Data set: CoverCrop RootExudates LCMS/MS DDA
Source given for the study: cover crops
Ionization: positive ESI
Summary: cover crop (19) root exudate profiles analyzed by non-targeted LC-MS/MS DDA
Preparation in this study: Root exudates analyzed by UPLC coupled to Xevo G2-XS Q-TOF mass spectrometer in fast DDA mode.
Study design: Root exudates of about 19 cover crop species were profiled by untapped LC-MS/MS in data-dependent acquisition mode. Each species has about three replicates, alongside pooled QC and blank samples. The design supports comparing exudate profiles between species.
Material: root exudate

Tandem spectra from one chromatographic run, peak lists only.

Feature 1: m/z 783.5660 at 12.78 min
414.266:5 413.267:33 394.302:17 393.297:100

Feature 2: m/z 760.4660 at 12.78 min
760.474:100 753.330:1 731.980:1 731.465:1 730.961:3 730.481:3 727.980:1 684.565:1 642.943:1 612.249:1 585.350:1 575.497:1 544.266:1 543.495:1 542.485:1 496.469:1 469.836:1 447.802:1 441.261:1 433.232:1 313.065:1 305.287:1 300.038:1 291.695:1 291.227:1 248.072:1 243.151:1 233.175:1 174.128:1 158.130:1 155.093:1 141.162:1 133.088:1

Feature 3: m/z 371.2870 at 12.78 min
219.990:5 178.965:3 178.955:4 130.055:2 129.057:43 129.050:11 112.053:3 111.044:100 101.059:42 83.049:11

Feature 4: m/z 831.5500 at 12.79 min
831.548:100 791.369:1 752.498:3 749.694:1 724.418:2 722.497:2 686.930:3 638.486:1 631.399:2 624.330:1 575.330:1 568.474:1 559.078:1 544.663:1 531.472:1 504.108:1 477.717:2 441.307:3 429.092:6 429.071:1 425.019:1 415.284:2 414.267:1 413.272:4 390.319:1 387.074:2 355.069:16 341.014:2 281.063:2 281.051:2 281.042:2 272.254:1 233.103:2 222.084:3 147.096:2 131.110:1

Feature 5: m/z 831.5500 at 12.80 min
831.556:100 816.011:2 782.871:1 760.965:1 730.972:3 694.432:1 686.943:1 673.551:1 654.483:1 650.765:2 629.161:1 592.035:1 562.363:1 559.435:1 523.372:2 503.111:2 490.362:1 442.336:1 441.291:3 430.091:1 413.276:5 369.126:2 355.070:9 329.307:1 327.263:1 317.276:1 315.288:2 297.080:1 291.220:1 281.066:2 281.053:3 281.045:1 257.257:2 221.091:2 221.077:2 117.090:2

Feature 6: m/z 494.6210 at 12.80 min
485.074:14 477.411:34 415.322:15 414.319:82 413.321:100 351.207:15 349.295:19 349.273:17 333.278:14 327.149:27 270.306:18 268.082:15 267.123:16 253.068:16 237.146:15 197.131:15 145.096:14 127.108:15 127.076:17 109.066:16 107.958:26 89.062:16

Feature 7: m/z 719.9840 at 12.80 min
719.991:27 704.959:10 703.495:13 702.040:13 701.591:18 687.442:30 686.964:18 686.943:36 686.485:17 686.447:100 685.963:12 663.468:8 627.479:8 616.257:11 604.342:8 528.391:11 508.398:8 435.314:9 419.320:8 341.348:8 340.150:11 334.190:8 289.179:13 243.127:8 237.136:9 188.099:12 135.119:10 133.103:13 101.069:10 89.061:17

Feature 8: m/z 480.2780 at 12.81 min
463.437:30 445.353:31 439.391:54 439.296:87 413.273:31 369.139:30 322.251:100 253.146:39 246.228:36 239.184:48 221.055:30 201.106:30 199.108:30 162.943:28 157.063:67 156.059:94 133.102:36 111.119:73 95.095:42 57.069:33

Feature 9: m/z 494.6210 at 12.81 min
458.361:31 455.319:51 455.283:31 454.372:37 441.408:74 414.333:92 414.315:100 414.284:42 412.298:32 407.439:28 328.140:42 322.203:28 315.215:28 303.265:35 292.178:31 283.163:66 259.174:51 239.151:52 207.072:68 163.111:31 146.148:34 116.074:28 116.054:31 99.081:29 80.944:34

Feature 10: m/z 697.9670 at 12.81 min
697.960:80 693.322:20 670.452:35 665.810:12 665.434:20 664.939:95 664.886:12 664.440:100 663.451:14 661.466:14 660.807:16 637.461:12 612.332:12 503.289:20 470.328:14 463.272:17 418.270:14 417.207:19 343.941:19 341.268:14 248.038:18 212.035:13 210.114:16 188.103:20 166.097:16 134.092:17 133.083:25 117.092:20 59.049:22

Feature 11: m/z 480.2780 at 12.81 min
462.441:47 439.320:65 439.264:33 432.300:100 431.275:75 377.047:38 363.254:33 363.236:33 326.294:38 319.170:78 319.153:65 307.219:51 283.244:55 279.229:33 277.141:33 260.130:36 253.215:38 203.105:33 177.114:38 164.040:38 158.067:60 131.041:36 119.083:35 89.061:44 89.054:35 67.054:40

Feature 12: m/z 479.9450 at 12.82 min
462.366:38 462.303:46 461.388:29 451.962:27 444.392:28 439.356:29 439.304:69 439.288:37 439.195:44 421.287:65 401.276:27 395.330:40 368.131:28 367.141:29 343.219:27 328.821:29 320.174:27 320.160:27 319.162:94 318.163:100 318.152:31 290.993:41 264.236:27 205.027:27 195.125:43 194.094:41 171.139:27 157.053:28 156.057:84 137.050:32 133.085:31 94.032:29
